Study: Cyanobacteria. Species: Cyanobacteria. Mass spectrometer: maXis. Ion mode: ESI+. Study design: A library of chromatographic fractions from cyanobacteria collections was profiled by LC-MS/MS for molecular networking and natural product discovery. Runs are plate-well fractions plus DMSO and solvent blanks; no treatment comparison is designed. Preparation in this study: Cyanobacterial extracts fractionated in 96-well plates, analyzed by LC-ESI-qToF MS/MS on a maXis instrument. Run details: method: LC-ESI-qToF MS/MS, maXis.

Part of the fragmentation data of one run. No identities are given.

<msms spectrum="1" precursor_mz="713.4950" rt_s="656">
<Mz>711.5660 711.4317 685.4791 651.8878 646.4523 498.8939 455.3117 369.1663 352.2014 316.8453 270.9845 239.9175 226.9518 158.9690</Mz>
<height>171 316 188 167 171 192 185 178 164 171 999 174 227 235</height>
</msms>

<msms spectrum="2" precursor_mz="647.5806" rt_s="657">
<Mz>645.4857 645.4191 644.4956 644.4417 634.4147 579.9152 438.5083 437.3131 326.8955 313.2654 242.9168 226.9532 158.9661 104.9313</Mz>
<height>472 435 453 416 527 537 602 490 416 444 407 999 685 463</height>
</msms>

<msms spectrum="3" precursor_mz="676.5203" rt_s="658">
<Mz>674.4100 504.2093 503.2188 502.2213 479.2609 478.2517 476.2465 438.4993 400.9743 304.2610 252.8845 226.9500 200.9521 125.9339</Mz>
<height>297 112 158 999 170 133 189 112 103 151 103 166 128 208</height>
</msms>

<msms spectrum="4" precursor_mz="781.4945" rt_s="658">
<Mz>779.5617 715.3937 714.3939 713.3862 648.0613 642.4097 499.8981 362.9312 354.8950 345.0369 312.8863 270.9911 226.9498 170.0926</Mz>
<height>999 357 214 704 92 116 86 110 96 82 86 82 157 104</height>
</msms>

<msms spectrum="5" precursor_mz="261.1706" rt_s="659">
<Mz>259.1216 259.0886 259.0310 258.2788 241.1887 221.9683 188.9811 178.9810 125.0687</Mz>
<height>817 672 927 745 763 690 745 672 999</height>
</msms>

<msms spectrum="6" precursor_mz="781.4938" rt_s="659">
<Mz>779.5662 715.3919 714.3935 713.3879 563.1487 456.3210 430.9099 423.2362 331.1835 270.3232 232.9344 226.9511 158.9641 122.0932</Mz>
<height>730 151 381 999 88 96 90 88 101 94 88 97 92 131</height>
</msms>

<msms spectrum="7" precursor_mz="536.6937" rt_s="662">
<Mz>534.5996 534.3314 533.3333 503.3120 490.7563 340.3470 318.7911 307.7957 284.3340 268.3015 265.9511 262.1599 200.9665 158.9645</Mz>
<height>947 688 597 675 571 558 947 584 895 999 636 752 675 610</height>
</msms>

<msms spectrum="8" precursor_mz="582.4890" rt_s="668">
<Mz>580.6317 580.4450 579.6716 579.6059 579.5869 579.3467 551.3260 549.2514 506.1547 492.5568 254.2820 226.9494 226.2519 175.0330</Mz>
<height>848 500 452 481 500 999 443 575 443 575 735 443 481 490</height>
</msms>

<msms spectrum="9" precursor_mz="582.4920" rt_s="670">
<Mz>580.6285 580.1716 549.2543 538.4878 514.7964 493.5504 492.5582 447.8974 446.9018 435.3783 378.9718 282.3217 242.9252 215.1133</Mz>
<height>596 484 454 495 474 727 656 999 505 464 535 545 606 444</height>
</msms>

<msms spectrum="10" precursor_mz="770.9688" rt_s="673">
<Mz>767.5428 720.6248 634.8780 566.8829 560.0662 498.9031 430.9100 362.9255 328.8860 228.9502 226.9501 200.9778 197.9731 158.9638</Mz>
<height>140 88 88 164 80 299 134 286 84 92 999 97 84 110</height>
</msms>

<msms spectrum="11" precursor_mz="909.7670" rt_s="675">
<Mz>907.4707 841.4887 840.4988 839.4883 822.4973 770.8474 634.8705 634.4818 583.2447 498.8952 494.5588 362.9229 226.9498 158.9619</Mz>
<height>512 211 450 809 301 543 356 218 266 252 263 442 999 242</height>
</msms>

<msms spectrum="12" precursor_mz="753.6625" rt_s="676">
<Mz>751.5241 751.4862 750.5983 749.5598 733.3388 724.3826 712.3899 709.3691 669.4714 622.4158 455.2623 364.9254 337.1965 200.9616</Mz>
<height>888 580 654 555 542 592 999 801 542 604 518 592 641 555</height>
</msms>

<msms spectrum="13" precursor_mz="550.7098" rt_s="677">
<Mz>549.1391 548.5965 548.3524 518.3273 498.2828 497.2766 497.1912 482.8085 482.5331 441.2173 441.1153 321.8551 253.0631 226.9438</Mz>
<height>74 78 83 107 189 999 86 81 95 169 74 81 85 81</height>
</msms>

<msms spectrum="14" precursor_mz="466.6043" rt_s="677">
<Mz>464.5214 464.2937 463.7791 463.2806 422.9379 399.1874 315.1754 265.9600 242.2874 239.2335 230.9404 227.9531 184.8837 149.0260</Mz>
<height>409 999 552 923 428 438 447 447 638 438 628 790 419 438</height>
</msms>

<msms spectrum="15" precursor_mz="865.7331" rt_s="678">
<Mz>863.6405 728.7672 597.0574 583.2551 566.9006 501.1052 489.8009 459.8952 437.8665 252.8739 227.9651 226.9521 158.9633 142.9381</Mz>
<height>628 317 331 837 365 365 365 344 317 331 344 999 729 365</height>
</msms>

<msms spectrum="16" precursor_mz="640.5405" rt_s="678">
<Mz>606.3862 598.5074 545.5422 542.6544 510.1489 506.8505 492.2439 407.2234 362.9295 284.2651 283.2659 282.3254 267.0875 165.0105</Mz>
<height>807 615 602 602 602 602 679 602 794 640 999 576 743 666</height>
</msms>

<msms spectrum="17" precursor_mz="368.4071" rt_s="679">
<Mz>365.1295 350.8798 327.3435 326.3402 324.3255 309.3295 308.3304 305.1480 297.3317 283.3181 282.3143 252.8704 184.8862 158.9624</Mz>
<height>169 144 217 689 118 123 248 128 113 274 999 120 183 190</height>
</msms>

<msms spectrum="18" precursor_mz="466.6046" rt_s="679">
<Mz>464.2837 463.2724 447.9214 430.2784 422.9783 379.1973 365.2719 349.1560 265.9612 242.2815 226.9563 215.2597 214.2506 156.9985</Mz>
<height>612 959 586 599 746 759 599 506 905 573 999 586 905 546</height>
</msms>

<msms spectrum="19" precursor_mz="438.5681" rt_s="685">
<Mz>436.2057 373.2296 371.1659 360.3289 339.9249 301.3151 287.1429 243.2917 229.0326 215.2567 214.2550 184.8915 158.9645</Mz>
<height>628 773 999 628 677 644 709 628 741 644 548 773 677</height>
</msms>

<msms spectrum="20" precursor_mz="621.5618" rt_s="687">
<Mz>584.3660 522.5939 510.3423 430.9092 418.9815 365.6568 353.3712 352.8951 340.3593 253.0987 158.9636 151.0419 147.9953 118.1219</Mz>
<height>615 999 589 602 576 653 679 717 769 666 897 640 576 589</height>
</msms>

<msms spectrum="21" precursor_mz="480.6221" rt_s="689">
<Mz>477.7761 477.5325 466.3871 447.0803 441.3540 395.1968 393.1344 372.9875 291.1156 258.2819 257.3073 256.3076 243.1179 137.1355</Mz>
<height>923 961 791 886 886 791 735 942 754 848 754 810 886 999</height>
</msms>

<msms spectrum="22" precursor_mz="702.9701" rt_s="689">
<Mz>701.3909 699.4880 699.3544 698.9902 566.8832 498.8983 431.9193 430.9116 388.3195 362.9297 227.9527 226.9509 226.9113 158.9639</Mz>
<height>185 273 114 183 294 290 219 965 116 226 120 999 125 363</height>
</msms>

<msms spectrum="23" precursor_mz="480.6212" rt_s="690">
<Mz>478.5379 477.5284 447.0543 441.2892 397.7926 389.8625 368.2829 305.8994 271.3188 268.2984 254.1442 243.9379 226.9496 212.1991</Mz>
<height>779 819 899 759 739 839 859 719 719 739 999 779 959 819</height>
</msms>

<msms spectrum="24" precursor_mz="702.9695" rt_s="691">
<Mz>701.3803 700.6269 699.4882 698.9881 669.4569 566.8910 499.9066 498.9023 494.5682 431.9162 430.9143 362.9284 226.9502 158.9659</Mz>
<height>126 124 294 410 151 218 116 222 118 124 783 426 999 381</height>
</msms>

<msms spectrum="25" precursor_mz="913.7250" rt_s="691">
<Mz>841.4924 751.5428 660.3892 658.3493 523.5978 495.5698 494.5705 430.9174 420.8731 388.8572 362.9240 345.0332 239.2394 48.0462</Mz>
<height>324 296 252 318 296 999 296 489 307 252 373 263 258 291</height>
</msms>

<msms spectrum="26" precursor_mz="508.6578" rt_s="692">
<Mz>506.5643 505.3162 492.5133 449.2835 438.2831 437.2311 432.0518 374.8777 374.1729 324.8512 266.9899 256.3002 230.9283 158.9637</Mz>
<height>774 999 674 599 662 812 574 562 712 574 874 736 574 674</height>
</msms>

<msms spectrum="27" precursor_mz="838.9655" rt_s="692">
<Mz>836.4794 835.5795 835.4512 770.8461 702.8655 634.8766 566.8895 528.9091 498.8898 430.9158 362.9249 294.9446 226.9507 158.9678</Mz>
<height>232 203 180 305 654 171 215 180 209 398 845 247 999 163</height>
</msms>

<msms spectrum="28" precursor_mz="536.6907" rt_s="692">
<Mz>534.5694 534.4845 521.5883 503.3217 493.5428 492.5472 483.5448 422.1566 397.1107 321.1637 285.2984 284.3260 284.2909 240.2720</Mz>
<height>999 661 633 619 675 914 577 718 577 605 619 774 788 661</height>
</msms>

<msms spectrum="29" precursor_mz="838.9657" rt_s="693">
<Mz>775.5577 770.8574 702.8644 585.4441 583.2587 566.8868 519.3779 498.8993 469.4444 430.9098 404.9176 362.9283 294.9382 226.9513</Mz>
<height>155 171 634 155 200 155 165 260 178 393 197 314 244 999</height>
</msms>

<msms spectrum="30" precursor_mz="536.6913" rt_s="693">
<Mz>534.6042 522.5848 492.5388 489.8230 453.8042 430.8118 312.3448 285.2951 282.3080 268.2694 256.2694 254.2873 164.0023 90.9812</Mz>
<height>655 734 999 671 937 702 671 655 812 734 843 687 702 671</height>
</msms>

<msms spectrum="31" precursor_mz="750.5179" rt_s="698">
<Mz>750.5186 748.8431 748.5250 747.8521 746.8310 712.3793 711.3822 710.3867 709.3797 693.3500 522.2257 497.5880 485.4550 252.8709</Mz>
<height>145 69 69 115 110 139 541 495 999 95 69 69 68 66</height>
</msms>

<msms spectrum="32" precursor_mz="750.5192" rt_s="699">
<Mz>750.5301 713.3870 712.3819 711.3785 710.3866 709.3814 695.3540 694.3487 693.3450 684.4272 495.5627 446.9080 226.9490 218.9254</Mz>
<height>109 46 227 456 507 999 71 50 72 56 48 44 98 48</height>
</msms>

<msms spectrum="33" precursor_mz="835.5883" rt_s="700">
<Mz>833.4467 771.8607 770.8571 702.8691 635.8795 567.9053 566.8869 498.9043 362.9225 357.1449 242.9262 226.9524 158.9626 99.9426</Mz>
<height>110 87 140 200 88 105 219 120 160 87 87 999 231 91</height>
</msms>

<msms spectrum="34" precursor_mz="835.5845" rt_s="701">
<Mz>832.6003 770.8536 702.8656 634.8759 566.8889 523.6041 498.8931 430.9130 362.9266 226.9519 226.9078 175.0283 174.1342 158.9658</Mz>
<height>111 136 229 190 361 125 111 282 133 999 106 115 92 175</height>
</msms>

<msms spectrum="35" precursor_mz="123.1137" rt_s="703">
<Mz>121.0875 108.0650 107.0714 106.0615 105.9467 105.0432 104.0543 103.9508 60.0730 45.0019</Mz>
<height>342 420 999 368 333 403 368 315 412 447</height>
</msms>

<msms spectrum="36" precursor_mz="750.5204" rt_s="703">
<Mz>713.3860 712.3840 711.3817 710.3839 709.3820 695.3525 693.3493 226.9514</Mz>
<height>36 198 469 398 999 24 54 29</height>
</msms>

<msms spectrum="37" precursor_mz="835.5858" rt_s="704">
<Mz>770.8533 702.8685 566.8853 498.9071 494.9227 430.9113 362.9256 330.2354 227.9500 226.9834 226.9502 219.2107 185.1136 155.1042</Mz>
<height>105 328 382 98 94 178 112 103 93 93 999 120 89 100</height>
</msms>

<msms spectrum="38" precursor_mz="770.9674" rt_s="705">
<Mz>768.3645 701.3943 634.8689 566.8903 498.9008 494.5712 473.0797 431.9280 430.9128 401.2247 362.9250 226.9517 158.9637 142.9406</Mz>
<height>113 111 311 265 458 125 224 131 337 111 292 999 347 95</height>
</msms>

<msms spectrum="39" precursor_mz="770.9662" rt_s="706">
<Mz>702.8580 634.8757 566.8885 498.9022 473.0753 430.9171 417.0130 362.9265 360.9455 346.1726 345.1602 294.9403 226.9503 158.9622</Mz>
<height>141 185 263 566 250 231 212 204 215 141 177 153 999 210</height>
</msms>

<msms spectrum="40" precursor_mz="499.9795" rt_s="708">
<Mz>498.2488 497.5746 497.5148 496.8328 496.5754 362.9249 294.9429 227.9550 226.9954 226.9511 186.9050 184.8894 159.9699 158.9632</Mz>
<height>79 277 68 70 409 162 146 92 107 999 72 78 129 257</height>
</msms>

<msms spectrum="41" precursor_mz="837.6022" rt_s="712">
<Mz>835.8869 771.2468 703.2180 635.1990 584.5557 583.5538 568.1720 567.1777 499.1552 431.1323 363.1049 227.0686 173.1638 159.0437</Mz>
<height>348 178 499 380 198 266 163 634 266 709 269 999 176 159</height>
</msms>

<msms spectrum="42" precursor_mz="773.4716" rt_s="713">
<Mz>771.8058 771.6785 567.0286 529.2637 499.0260 474.2069 473.1917 431.0182 417.1151 363.0185 263.1884 227.0074 159.0034 147.1575</Mz>
<height>166 329 290 138 278 177 632 325 386 158 136 999 276 205</height>
</msms>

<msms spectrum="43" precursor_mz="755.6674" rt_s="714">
<Mz>753.7391 753.6016 752.5953 714.5694 713.5673 712.5641 711.5599 710.5643 497.4292</Mz>
<height>310 40 49 28 152 568 999 203 35</height>
</msms>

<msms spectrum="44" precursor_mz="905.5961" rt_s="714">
<Mz>903.7849 902.8433 839.0540 838.6934 837.6866 836.6768 835.6751 771.0477 703.0496 635.0364 567.0361 499.0269 363.0151 227.0073</Mz>
<height>135 126 124 201 294 161 126 142 180 262 120 204 167 999</height>
</msms>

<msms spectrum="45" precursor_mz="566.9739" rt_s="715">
<Mz>565.3075 564.5700 510.5459 498.8905 431.9160 430.9089 363.9283 362.9265 313.2756 294.9395 227.9573 226.9495 158.9627 90.9778</Mz>
<height>107 107 107 128 107 467 193 999 155 250 196 805 598 120</height>
</msms>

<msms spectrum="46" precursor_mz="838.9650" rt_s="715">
<Mz>836.4682 835.4588 800.3073 702.8693 634.8809 583.2469 581.2291 566.8904 498.9186 430.9117 329.0264 291.1867 226.9512 158.9633</Mz>
<height>294 530 266 356 242 519 157 321 183 358 177 146 999 236</height>
</msms>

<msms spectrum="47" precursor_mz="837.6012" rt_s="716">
<Mz>835.4552 702.8681 584.2906 584.2496 583.2569 582.2452 581.2399 566.8865 498.9038 430.9090 362.9236 227.9511 226.9490 158.9610</Mz>
<height>663 589 215 223 330 294 261 451 286 206 206 215 999 427</height>
</msms>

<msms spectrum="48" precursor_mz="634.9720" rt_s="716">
<Mz>633.4227 631.5992 631.4117 510.5605 498.9030 492.5733 431.9275 430.9109 362.9252 322.2441 294.9340 226.9494 158.9623 125.0951</Mz>
<height>141 116 124 112 139 126 131 354 520 116 139 999 417 122</height>
</msms>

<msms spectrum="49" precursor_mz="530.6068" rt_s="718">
<Mz>528.8231 528.5497 528.0774 527.5699 516.1817 495.7922 487.4526 467.2874 362.9263 352.9304 251.0548 227.9565 226.9523 158.9672</Mz>
<height>164 618 164 186 177 186 169 186 212 151 156 151 999 208</height>
</msms>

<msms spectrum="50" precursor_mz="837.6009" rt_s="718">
<Mz>835.4635 770.8578 702.8636 585.2520 584.2455 583.2502 582.2540 581.2413 566.8907 494.5611 430.9157 362.9290 226.9512 158.9655</Mz>
<height>186 144 170 126 103 367 100 178 340 114 212 150 999 191</height>
</msms>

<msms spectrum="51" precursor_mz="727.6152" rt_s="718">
<Mz>725.9882 725.0740 687.4363 686.4431 685.4366 575.4484 558.8610 430.9166 340.3261 298.2393 293.2461 288.1936 226.9506 165.1642</Mz>
<height>197 160 274 385 999 142 194 139 142 145 139 136 271 157</height>
</msms>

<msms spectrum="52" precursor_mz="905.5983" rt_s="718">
<Mz>840.4861 839.4836 838.4877 837.4756 835.4709 771.8813 702.8721 634.8838 566.8817 520.3724 430.9140 362.9279 226.9528 158.9641</Mz>
<height>145 229 708 809 231 196 124 250 132 122 134 217 999 308</height>
</msms>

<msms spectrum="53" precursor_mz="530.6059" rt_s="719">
<Mz>528.8875 528.5508 528.3430 527.3051 497.3402 465.2078 461.3185 362.9261 326.9537 294.9424 228.9557 227.9566 226.9527 158.9634</Mz>
<height>208 504 194 190 190 250 292 425 190 361 213 199 999 361</height>
</msms>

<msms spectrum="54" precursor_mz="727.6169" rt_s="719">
<Mz>726.0155 725.5306 725.0418 724.5444 698.4997 687.4349 686.4315 685.4320 680.3629 671.5103 661.4559 628.5757 312.2927 226.9510</Mz>
<height>144 127 218 141 245 195 342 999 124 130 124 124 141 212</height>
</msms>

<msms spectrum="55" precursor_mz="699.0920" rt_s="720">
<Mz>634.8718 567.8832 566.8868 498.9003 431.9173 430.9203 401.2427 362.9267 249.1163 235.0601 226.9516 188.0555 163.1169 158.9617</Mz>
<height>290 156 503 172 159 763 118 281 134 116 999 113 120 190</height>
</msms>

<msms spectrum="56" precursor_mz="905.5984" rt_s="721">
<Mz>840.4719 839.4833 838.4756 837.4774 836.4603 770.8595 703.8647 702.8633 634.8786 566.9120 430.9056 362.9267 226.9502 158.9632</Mz>
<height>267 231 451 539 256 245 191 366 191 175 211 341 999 267</height>
</msms>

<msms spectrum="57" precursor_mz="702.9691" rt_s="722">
<Mz>701.3939 700.7415 698.9944 634.8765 567.8855 566.8831 498.8986 453.7823 439.2032 430.9139 362.9252 226.9488 224.9163 158.9637</Mz>
<height>89 98 135 130 157 320 324 89 94 860 199 999 89 591</height>
</msms>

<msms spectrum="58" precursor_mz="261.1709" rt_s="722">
<Mz>259.1430 259.1076 259.0117 222.1284 191.0688 188.9872 182.1042 178.9836 90.9620</Mz>
<height>548 536 536 451 597 573 560 999 585</height>
</msms>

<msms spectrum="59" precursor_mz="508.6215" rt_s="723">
<Mz>507.0288 506.5533 505.3274 504.0085 467.5094 460.3255 438.2614 371.1593 341.0007 312.3336 285.2968 284.2934 257.2651 256.2631</Mz>
<height>134 361 184 141 129 136 136 179 149 151 209 630 197 999</height>
</msms>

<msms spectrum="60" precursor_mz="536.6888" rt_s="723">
<Mz>534.5528 534.5019 533.8625 533.5316 508.5311 494.5302 492.5545 452.7863 371.1803 366.9739 285.2945 284.3304 284.2925 254.2806</Mz>
<height>946 424 416 486 389 999 477 389 398 451 433 769 645 389</height>
</msms>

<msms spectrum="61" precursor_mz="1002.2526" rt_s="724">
<Mz>885.8398 837.8327 620.3229 508.5382 498.8958 496.5804 495.5726 494.5637 456.8542 431.1166 430.9147 402.9370 299.0636 226.9486</Mz>
<height>84 99 86 121 80 154 406 999 101 82 143 84 80 243</height>
</msms>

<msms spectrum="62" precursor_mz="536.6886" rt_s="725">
<Mz>534.3380 520.5120 512.4166 499.2821 494.5294 493.5540 492.5529 296.2897 293.7943 284.2908 270.3103 249.7945 226.9581 185.0812</Mz>
<height>382 351 390 351 468 585 999 336 328 531 788 343 336 398</height>
</msms>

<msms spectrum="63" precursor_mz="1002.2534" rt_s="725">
<Mz>999.6686 937.7007 838.4561 837.4664 496.5765 495.5682 494.6795 494.5649 493.7990 362.9238 345.0214 294.9347 232.9102 226.9514</Mz>
<height>67 71 73 101 77 316 72 999 62 93 67 98 65 178</height>
</msms>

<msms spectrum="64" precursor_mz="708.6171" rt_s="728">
<Mz>665.4567 664.4562 663.4523 642.4122 608.3902 607.3919 553.3355 552.3322 551.3283 497.2721 496.2654 495.2642 440.2079 439.2026</Mz>
<height>146 285 616 116 63 255 72 210 637 75 313 999 70 254</height>
</msms>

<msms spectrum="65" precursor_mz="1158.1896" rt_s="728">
<Mz>946.5389 699.5021 609.3883 592.8094 498.9022 496.5709 495.5662 494.5637 447.8861 430.9248 362.9213 255.9589 242.9226 226.9512</Mz>
<height>81 73 73 72 222 141 379 999 81 85 159 79 78 241</height>
</msms>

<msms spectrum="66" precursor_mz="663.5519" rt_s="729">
<Mz>661.4445 609.4036 608.3853 607.3901 551.3340 497.2694 496.2650 495.2648 478.1710 456.8811 439.2044 383.1350 362.9209 226.9496</Mz>
<height>117 132 111 658 275 111 257 999 97 109 245 326 265 351</height>
</msms>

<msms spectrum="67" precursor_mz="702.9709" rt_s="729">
<Mz>701.4056 663.4519 607.3881 551.3244 498.8949 495.2637 439.2006 431.9080 430.9132 362.9298 294.9460 228.9569 226.9496 158.9620</Mz>
<height>700 698 273 596 269 840 244 275 999 273 167 151 714 380</height>
</msms>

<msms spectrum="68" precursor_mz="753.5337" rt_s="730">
<Mz>753.5436 750.5410 749.5044 712.3820 711.3787 710.3804 709.3771 687.4355 686.4343 685.4324 430.9195 226.9505 173.0821 94.0622</Mz>
<height>63 51 79 175 607 210 601 97 281 999 54 65 54 114</height>
</msms>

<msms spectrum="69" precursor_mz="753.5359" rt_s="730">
<Mz>712.3828 711.3759 710.3832 709.3760 688.4553 687.4449 686.4329 685.4329 599.7712 480.8420 419.2458 311.9495 226.9484 144.0030</Mz>
<height>243 548 327 311 69 230 436 999 61 63 56 59 73 55</height>
</msms>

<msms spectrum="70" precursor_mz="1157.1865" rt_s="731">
<Mz>800.8123 723.8726 498.8991 496.5745 495.5675 494.5637 474.9428 430.9076 362.9198 294.9301 262.2848 226.9503 158.9622 129.9898</Mz>
<height>62 52 250 70 365 999 53 51 76 50 53 189 80 61</height>
</msms>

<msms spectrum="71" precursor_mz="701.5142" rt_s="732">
<Mz>699.4844 698.4833 667.9174 569.4418 566.8890 499.8974 498.9019 432.9198 430.9120 362.9268 294.9375 228.9619 226.9510 158.9621</Mz>
<height>244 297 108 121 246 163 414 148 846 386 221 123 999 261</height>
</msms>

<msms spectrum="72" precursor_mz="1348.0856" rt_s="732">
<Mz>1263.2222 838.4774 832.7535 702.8624 688.4500 687.4464 686.4384 686.0814 685.4332 614.3445 567.8425 498.9033 294.9478 226.9541</Mz>
<height>43 43 41 105 64 62 423 44 999 43 59 59 42 74</height>
</msms>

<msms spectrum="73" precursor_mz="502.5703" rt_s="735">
<Mz>500.5217 499.3757 462.2840 437.9041 437.2348 410.3740 371.1707 362.9286 302.2111 294.9417 227.9523 226.9511 184.8919 159.9650</Mz>
<height>242 111 119 119 167 119 136 144 111 126 197 999 111 126</height>
</msms>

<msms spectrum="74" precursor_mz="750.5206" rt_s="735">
<Mz>750.5206 747.8376 746.8495 746.5168 712.3804 711.3786 710.3839 709.3771 693.3544 686.4414 685.4882 685.4336 239.1689 226.9514</Mz>
<height>139 125 139 151 289 523 470 999 157 333 147 650 109 143</height>
</msms>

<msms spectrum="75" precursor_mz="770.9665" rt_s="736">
<Mz>634.8826 568.8871 567.8829 566.8887 498.9026 430.9128 409.2386 362.9298 226.9500 200.9568 183.9679 158.9648 112.0740 108.0798</Mz>
<height>351 93 105 415 767 433 83 580 999 85 108 257 95 455</height>
</msms>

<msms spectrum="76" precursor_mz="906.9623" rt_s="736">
<Mz>839.5053 838.4817 837.4770 770.8500 703.8690 702.8652 634.8776 566.8890 498.8969 430.9118 362.9293 329.0150 249.1522 226.9517</Mz>
<height>298 203 447 158 98 122 241 125 241 122 119 100 133 999</height>
</msms>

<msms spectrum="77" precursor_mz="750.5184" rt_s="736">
<Mz>712.3804 711.3829 710.3824 709.3785 693.3505 687.4268 686.4352 685.4335 517.7698 480.5701 362.9263 326.8275 309.0339 243.9510</Mz>
<height>193 410 314 999 102 76 156 193 105 80 87 73 76 79</height>
</msms>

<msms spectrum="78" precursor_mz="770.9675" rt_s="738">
<Mz>767.5607 702.8535 634.8721 566.8885 498.8978 491.0877 430.9145 421.2084 362.9256 226.9513 226.8877 204.9112 181.9943 158.9660</Mz>
<height>193 141 246 336 427 119 619 107 230 999 105 121 105 302</height>
</msms>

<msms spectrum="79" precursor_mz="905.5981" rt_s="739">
<Mz>903.5652 839.4860 838.4769 837.4745 770.8467 702.8640 635.8802 634.8775 431.9293 430.9194 362.9239 345.0231 283.2591 226.9517</Mz>
<height>139 298 312 706 229 258 140 237 171 262 318 262 142 999</height>
</msms>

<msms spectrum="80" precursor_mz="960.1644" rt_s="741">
<Mz>957.7692 838.8787 752.5331 494.5691 481.5158 480.5141 420.8989 362.9164 352.1420 311.2967 291.2083 239.2401 226.9501 158.9601</Mz>
<height>75 56 58 89 350 999 54 69 63 57 66 56 413 128</height>
</msms>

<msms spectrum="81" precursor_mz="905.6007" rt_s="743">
<Mz>903.6455 840.5024 839.4844 838.4757 837.4789 770.8486 702.8604 634.8784 583.2529 566.8862 498.9004 430.9125 362.9264 226.9505</Mz>
<height>111 136 297 389 999 312 219 289 216 133 118 246 364 682</height>
</msms>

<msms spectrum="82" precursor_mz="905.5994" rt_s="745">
<Mz>903.5696 840.4683 839.4843 838.4792 837.4769 770.8521 702.8635 583.2462 498.8995 430.9140 362.9244 294.9427 226.9518 158.9631</Mz>
<height>122 182 269 406 804 95 116 172 182 87 133 115 999 127</height>
</msms>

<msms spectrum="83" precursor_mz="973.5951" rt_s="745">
<Mz>907.4694 905.4476 840.4742 839.4897 838.4756 837.4781 770.8627 702.8702 566.8953 495.5679 494.5641 430.9170 362.9238 226.9495</Mz>
<height>125 150 182 163 398 587 177 130 146 322 999 123 338 512</height>
</msms>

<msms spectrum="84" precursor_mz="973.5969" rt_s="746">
<Mz>927.4472 905.4599 839.4766 838.4740 837.4741 583.2505 498.9005 496.5689 495.5662 494.5643 430.9164 362.9260 226.9505 158.9608</Mz>
<height>161 189 313 369 737 164 148 169 330 999 255 370 697 159</height>
</msms>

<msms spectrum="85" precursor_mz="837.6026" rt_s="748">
<Mz>770.8517 702.8594 634.8726 584.2537 583.2527 582.2360 581.2355 566.8858 430.9096 362.9282 294.9425 270.9859 226.9503 158.9652</Mz>
<height>131 128 354 366 969 144 473 242 291 324 198 235 999 138</height>
</msms>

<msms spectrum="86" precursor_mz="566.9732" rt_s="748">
<Mz>523.5710 430.9158 363.9350 362.9243 310.3433 294.9391 289.1636 282.3080 240.2967 227.9502 226.9837 226.9522 158.9634 123.9674</Mz>
<height>78 469 118 664 104 182 69 113 68 110 73 999 323 68</height>
</msms>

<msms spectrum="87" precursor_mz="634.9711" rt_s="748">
<Mz>633.4220 632.4373 570.8595 498.9007 482.5273 431.9108 430.9116 390.1381 363.0016 362.9272 294.9374 232.9013 226.9505 158.9629</Mz>
<height>170 109 77 119 112 92 528 102 82 603 124 80 999 389</height>
</msms>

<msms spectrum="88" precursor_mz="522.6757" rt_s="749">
<Mz>520.5862 520.4810 480.5130 417.2565 402.7983 385.3889 271.3159 270.3128 270.2768 226.9527 216.9248</Mz>
<height>825 206 572 224 203 210 206 999 256 309 196</height>
</msms>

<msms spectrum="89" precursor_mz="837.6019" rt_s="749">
<Mz>702.8644 634.8788 584.2564 583.2516 582.2377 581.2358 566.8889 498.9075 430.9154 362.9241 329.0258 294.9364 226.9512 158.9632</Mz>
<height>199 162 212 726 331 297 243 156 331 257 136 210 999 328</height>
</msms>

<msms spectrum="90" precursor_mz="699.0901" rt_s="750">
<Mz>697.4000 696.6322 634.8709 628.7745 566.8878 498.9563 498.9023 430.9151 425.1513 362.9290 294.9380 226.9520 184.8866 158.9649</Mz>
<height>74 84 190 83 189 75 254 369 109 244 83 999 78 186</height>
</msms>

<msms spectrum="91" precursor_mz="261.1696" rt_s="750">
<Mz>259.2079 259.1240 258.2764 244.8533 231.9005 230.9287 222.1528 208.0715 187.0552 181.9785 163.1372 161.0343 149.0699 103.0158</Mz>
<height>838 741 709 693 774 838 644 644 693 644 693 838 709 999</height>
</msms>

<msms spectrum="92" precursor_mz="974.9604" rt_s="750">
<Mz>973.4565 839.4833 838.8366 838.4769 837.4763 770.8535 566.8975 498.9006 496.5671 494.5671 466.5338 430.9161 362.9276 226.9493</Mz>
<height>280 162 318 384 999 305 169 346 158 819 158 811 452 706</height>
</msms>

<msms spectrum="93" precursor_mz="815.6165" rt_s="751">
<Mz>812.4609 811.6534 749.5289 651.9038 590.4865 589.4784 557.4230 557.3519 362.9364 353.2618 351.2463 313.2702 230.9966 226.9509</Mz>
<height>386 306 294 288 545 999 331 306 447 840 331 313 319 282</height>
</msms>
